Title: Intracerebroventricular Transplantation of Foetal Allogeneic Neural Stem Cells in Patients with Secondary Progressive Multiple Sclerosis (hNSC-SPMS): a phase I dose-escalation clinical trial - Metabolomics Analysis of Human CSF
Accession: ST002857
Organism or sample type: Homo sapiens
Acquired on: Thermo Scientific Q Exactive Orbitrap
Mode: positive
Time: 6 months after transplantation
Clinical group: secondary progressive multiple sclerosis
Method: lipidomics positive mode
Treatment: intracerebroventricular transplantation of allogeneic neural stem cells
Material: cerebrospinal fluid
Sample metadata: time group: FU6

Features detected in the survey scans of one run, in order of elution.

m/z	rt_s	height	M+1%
704.2111	107	1.6e5	-
424.3632	107	1.5e5	-
228.2320	107	7.7e4	-
128.1070	107	5.2e4	-
429.2515	109	3.4e5	-
265.0181	109	2.1e5	-
423.2138	109	1.4e5	-
441.2248	109	1.1e5	-
158.9723	109	6.8e4	-
218.1749	109	5.6e4	-
169.1697	109	4.7e4	-
536.1652	110	3.4e5	-
125.1001	110	3.4e5	-
522.3554	110	3.3e5	-
579.1009	110	2.3e5	-
329.0354	110	1.8e5	-
207.0264	110	1.5e5	-
195.1226	110	1.3e5	-
395.2252	110	8.8e4	-
148.0651	110	8.1e4	-
177.0433	110	6.4e4	-
405.1061	111	3.1e5	-
402.3580	111	1.7e5	-
610.2383	111	1.6e5	-
286.9887	111	1.0e5	-
286.0089	111	7.7e4	-
195.0874	111	7.1e4	-
422.1335	112	1.9e5	-
303.2527	112	1.6e5	-
633.1519	112	1.2e5	-
354.2845	112	1.2e5	-
266.0866	113	2.6e5	-
288.0787	113	2.1e5	-
171.0313	113	2.1e5	-
337.3289	113	2.0e5	-
192.9799	113	1.9e5	-
385.2429	113	1.8e5	-
345.0673	113	1.6e5	-
248.9882	113	1.3e5	-
255.1075	113	1.3e5	-
178.4753	113	1.1e5	-
526.4316	113	1.1e5	-
153.0208	113	1.0e5	-
339.0926	113	9.6e4	-
343.0130	113	9.2e4	-
269.9773	113	7.9e4	-
247.0117	113	6.3e4	-
284.0288	115	3.3e5	-
287.0965	115	3.1e5	-
174.0400	115	3.0e5	-
230.9981	115	2.9e5	-
230.0005	115	2.5e5	-
252.1480	115	2.3e5	-
491.1438	115	2.2e5	-
374.0790	115	2.2e5	-
308.0257	115	2.1e5	-
289.0758	115	2.1e5	-
230.9805	115	2.1e5	-
303.0547	115	2.1e5	-
252.0347	115	2.0e5	-
170.0341	115	2.0e5	-
177.1249	115	2.0e5	-
270.0683	115	1.9e5	-
134.6392	115	1.9e5	-
171.0138	115	1.9e5	-
153.0032	115	1.7e5	-
208.0397	115	1.7e5	-
463.4058	115	1.7e5	-
152.0235	115	1.6e5	-
538.1967	115	1.5e5	-
235.1178	115	1.5e5	-
147.0624	115	1.5e5	-
253.9962	115	1.5e5	-
536.2190	115	1.5e5	-
433.0842	115	1.4e5	-
375.0768	115	1.4e5	-
254.0140	115	1.3e5	-
194.0298	115	1.3e5	-
253.0165	115	1.3e5	-
345.1018	115	1.3e5	-
193.0501	115	1.3e5	-
319.2992	115	1.2e5	-
295.1751	115	1.1e5	-
670.2430	115	1.1e5	-
176.9848	115	1.1e5	-
221.0842	115	8.8e4	-
143.0551	115	8.7e4	-
291.0558	115	7.7e4	-
522.2042	116	3.4e5	-
535.1996	116	2.0e5	-
271.0656	116	1.3e5	-
482.4043	116	1.2e5	-
344.0872	116	1.1e5	-
438.3786	116	1.0e5	-
450.0965	116	7.6e4	-
709.1467	117	2.5e5	-
374.3020	117	2.3e5	-
335.2938	117	1.0e5	-
428.3730	117	8.8e4	-
264.1719	117	5.7e4	-
605.1779	118	3.2e5	-
523.0688	118	2.9e5	-
382.0436	118	2.4e5	-
561.0960	118	2.0e5	-
324.9859	118	1.4e5	-
361.0069	118	9.4e4	-
420.1530	119	3.2e5	-
525.1851	119	3.2e5	-
326.9646	119	2.8e5	-
263.2366	119	2.2e5	-
491.1253	119	1.6e5	-
471.0595	119	1.4e5	-
419.0848	119	1.4e5	-
334.3105	119	1.3e5	-
635.1276	119	1.2e5	-
433.0470	119	1.2e5	-
402.0756	119	9.1e4	-
479.3198	119	5.9e4	-
531.2743	121	2.2e5	-
595.1364	121	1.5e5	-
285.2976	122	9.6e4	-
326.0937	122	7.6e4	-
420.3312	123	8.1e4	-
211.1440	123	6.4e4	-
218.0699	123	5.5e4	-
441.3053	124	2.8e5	-
524.3710	124	2.0e5	-
397.2714	124	1.5e5	-
496.4203	124	1.1e5	-
408.1166	124	9.9e4	-
427.3027	126	2.3e5	-
387.3098	126	2.2e5	-
711.5742	126	1.8e5	-
376.3423	126	1.5e5	-
452.3943	126	9.3e4	-
542.1023	126	8.5e4	-
473.2650	126	8.2e4	-
279.1478	126	6.9e4	-
149.0230	127	2.5e5	-
778.2096	128	3.0e5	56
674.4617	128	1.4e5	-
281.0425	129	3.4e5	-
430.3891	129	2.5e5	-
563.1652	129	2.3e5	-
267.9982	129	2.1e5	-
573.1470	129	2.1e5	42
612.2168	129	2.0e5	-
339.0385	129	1.8e5	-
594.0677	129	1.4e5	-
611.2152	129	1.3e5	-
319.2994	129	1.3e5	-
327.0568	129	1.1e5	-
419.1224	129	1.1e5	-
268.9948	129	9.5e4	-
653.0917	129	9.0e4	-
536.1655	130	2.9e5	-
554.5344	130	1.8e5	-
553.8046	130	1.8e5	-
619.1405	130	1.6e5	-
655.0864	130	1.2e5	-
372.2982	130	1.2e5	-
610.2385	130	1.2e5	-
348.3102	132	3.3e5	-
483.2713	132	2.4e5	-
435.2564	132	2.4e5	-
441.2250	132	2.1e5	-
265.2524	132	2.0e5	-
473.3326	132	1.4e5	-
239.2365	132	1.3e5	-
435.2691	132	1.1e5	-
381.1668	132	9.9e4	-
471.2140	132	9.6e4	-
489.2248	132	9.4e4	-
437.1930	132	9.2e4	-
593.0679	132	9.0e4	-
257.2472	132	8.0e4	-
173.1285	134	8.5e4	-
723.1424	135	3.2e5	73
506.0877	135	2.2e5	-
644.1881	135	1.9e5	-
731.1659	135	1.4e5	-
535.1994	137	3.4e5	-
181.0709	137	2.3e5	-
239.0759	137	2.3e5	-
238.0777	137	2.2e5	-
450.1146	137	1.9e5	-
545.0799	137	1.6e5	-
526.0957	137	1.2e5	-
489.0550	137	6.9e4	-
321.3152	138	1.1e5	-
379.2815	138	1.1e5	-
710.1484	138	1.1e5	64
567.1169	139	1.7e5	-
605.1776	140	3.4e5	-
326.9644	140	2.8e5	-
432.0682	140	2.2e5	-
606.1795	140	2.2e5	-
491.1252	140	2.2e5	-
382.0435	140	2.0e5	-
419.0851	140	2.0e5	-
561.0982	140	2.0e5	-
607.1747	140	1.9e5	-
475.1850	140	1.9e5	-
947.2345	140	1.7e5	-
488.1442	140	1.6e5	-
344.9763	140	1.6e5	-
627.1614	140	1.5e5	-
433.0473	140	1.5e5	-
324.9859	140	1.3e5	-
526.1390	140	1.3e5	-
655.1022	140	1.1e5	-
433.0835	140	9.5e4	-
579.0707	140	8.6e4	-
361.0067	140	8.2e4	-
343.0133	140	7.6e4	-
415.3407	142	1.8e5	-
508.1571	142	8.1e4	-
228.1593	142	7.1e4	-
158.9723	142	6.6e4	-
269.2472	142	5.2e4	-
461.1324	142	5.1e4	-
243.0709	143	3.4e5	-
655.1311	143	3.3e5	67
627.7498	143	2.0e5	-
334.3105	143	1.5e5	-
727.1088	143	1.3e5	-
684.2571	143	1.0e5	-
782.1888	144	3.1e5	76
627.7638	144	1.3e5	-
265.0891	144	7.1e4	-
463.2869	147	1.4e5	-
552.4459	147	9.7e4	-
457.2838	148	1.4e5	-
376.3419	148	1.2e5	-
397.2712	148	1.2e5	-
463.3016	148	7.3e4	-
582.2071	149	2.6e5	50
523.1335	149	2.3e5	-
589.1211	149	2.0e5	-
597.1148	149	1.3e5	-
411.0937	149	1.2e5	-
619.0968	149	7.4e4	-
507.1566	150	1.9e5	-
563.1644	150	1.1e5	-
319.2992	150	6.1e4	-
475.0033	151	3.4e5	45
673.1965	151	3.3e5	52
658.2035	151	2.8e5	63
436.3419	151	2.2e5	29
651.1020	151	1.9e5	-
579.1961	151	1.8e5	49
429.2398	151	1.7e5	-
491.0345	151	1.7e5	-
507.0663	151	1.6e5	-
700.2519	151	1.5e5	57
653.1006	151	1.4e5	-
261.1482	151	1.0e5	-
581.1034	151	1.0e5	-
639.1608	151	9.2e4	-
840.1559	151	8.8e4	66
454.2927	151	7.5e4	-
535.0604	151	6.8e4	-
651.1441	153	2.2e5	45
772.2902	153	1.5e5	-
773.2909	153	1.3e5	-
914.1952	153	1.0e5	-
492.4046	153	8.1e4	-
259.1902	154	7.2e4	-
464.3731	154	4.6e4	-
482.4052	154	3.8e4	-
211.0994	155	3.4e4	-
508.1895	157	1.1e5	-
210.1062	157	3.3e4	-
209.1280	157	3.0e4	-
312.3259	158	7.4e4	-
729.1869	158	7.3e4	-
329.0069	158	4.3e4	-
672.2174	158	4.0e4	-
247.1665	158	3.3e4	-
790.2470	159	3.0e5	72
321.3152	159	1.9e5	-
669.1529	159	1.6e5	62
247.0040	159	8.7e4	-
833.2731	159	8.6e4	-
412.0935	159	3.9e4	-
128.1072	159	2.6e4	-
632.1920	160	1.7e5	29
647.1650	160	1.6e5	56
670.2422	160	1.4e5	52
758.5696	160	1.1e5	-
368.4249	160	5.0e4	-
169.1336	160	3.3e4	-
261.1306	160	3.3e4	-
155.1179	160	2.9e4	-
797.1608	162	2.2e5	60
804.2636	162	2.1e5	-
805.2641	162	1.9e5	65
419.3154	162	1.7e5	23
741.1946	162	1.6e5	-
742.1958	162	1.6e5	-
399.3466	162	2.6e4	-
204.1596	162	2.5e4	-
854.2271	163	1.4e5	51
780.1897	163	1.3e5	-
895.2559	163	1.1e5	-
552.1968	164	4.8e4	-
760.5846	165	3.1e5	37
1039.3148	165	2.8e5	87
998.2882	165	2.0e5	100
366.3732	165	1.5e5	23
745.1533	165	1.0e5	-
747.1521	165	6.4e4	-
803.2063	167	8.8e4	78
746.1530	167	7.9e4	-
767.1350	167	6.3e4	65
433.3315	167	4.6e4	-
584.2056	167	3.6e4	-
711.4939	168	1.8e5	43
670.4671	168	5.3e4	-
786.6000	168	3.5e4	-
912.1966	169	1.5e5	88
953.2231	169	1.2e5	76
447.3469	171	2.0e5	32
1114.3350	171	1.1e5	-
340.3577	171	4.2e4	-
505.4000	172	4.6e4	-
469.3288	172	3.0e4	-
686.1843	173	1.8e5	-
685.1864	173	1.7e5	-
687.1838	173	1.3e5	54
790.2478	175	3.3e5	77
595.1368	175	2.8e5	51
831.2744	175	2.4e5	70
703.5751	175	1.3e5	-
655.1944	175	1.2e5	67
707.1690	175	1.1e5	73
563.0746	175	6.2e4	-
579.1056	175	5.0e4	-
271.2268	175	2.6e4	-
241.0261	175	2.3e4	-
721.5068	176	2.1e5	-
668.1772	176	7.6e4	-
739.5254	176	7.0e4	-
680.4806	176	4.1e4	-
751.5620	176	3.6e4	-
222.1241	176	2.9e4	-
203.0933	176	2.7e4	-
305.1102	176	2.6e4	-
732.5532	177	5.3e4	-
203.0768	177	3.2e4	-
160.1334	177	2.3e4	-
852.2294	179	3.2e5	71
893.2560	179	2.2e5	84
758.5697	179	1.6e5	46
246.1371	179	1.6e5	-
782.5689	179	1.4e5	49
261.1550	179	7.3e4	-
817.1928	179	7.2e4	74
142.0350	179	5.3e4	-
1039.3154	180	2.9e5	96
998.2891	180	2.7e5	95
244.1031	180	6.9e4	-
784.5841	180	5.9e4	-
167.0486	180	3.5e4	-
242.1238	180	3.1e4	-
808.5844	180	2.6e4	-
166.0515	180	2.5e4	-
303.0778	181	8.2e4	-
905.2932	181	5.4e4	76
237.1010	181	4.7e4	-
326.0937	182	1.0e5	30
734.5696	182	6.7e4	-
731.6064	182	5.3e4	-
303.1140	182	4.8e4	-
383.0476	182	4.5e4	-
206.0276	182	2.9e4	-
360.0439	182	2.5e4	-
221.1235	184	2.2e5	-
361.1022	184	1.7e5	-
1072.3078	184	1.2e5	92
1113.3347	184	1.2e5	105
810.6006	184	7.6e4	-
158.0128	184	6.9e4	-
319.0555	184	6.6e4	-
221.0872	184	5.5e4	-
158.0490	184	4.7e4	-
361.0416	184	3.6e4	-
221.1599	184	3.6e4	-
368.0716	184	2.9e4	-
175.9854	184	2.7e4	-
201.1085	184	2.6e4	-
325.0233	184	2.5e4	-
282.0136	184	2.4e4	-
297.2427	184	2.2e4	-
363.0990	184	2.2e4	-
163.0636	184	2.1e4	-
199.9992	185	3.1e5	7
161.0660	185	1.4e5	-
786.6008	185	1.0e5	-
342.0714	185	8.7e4	-
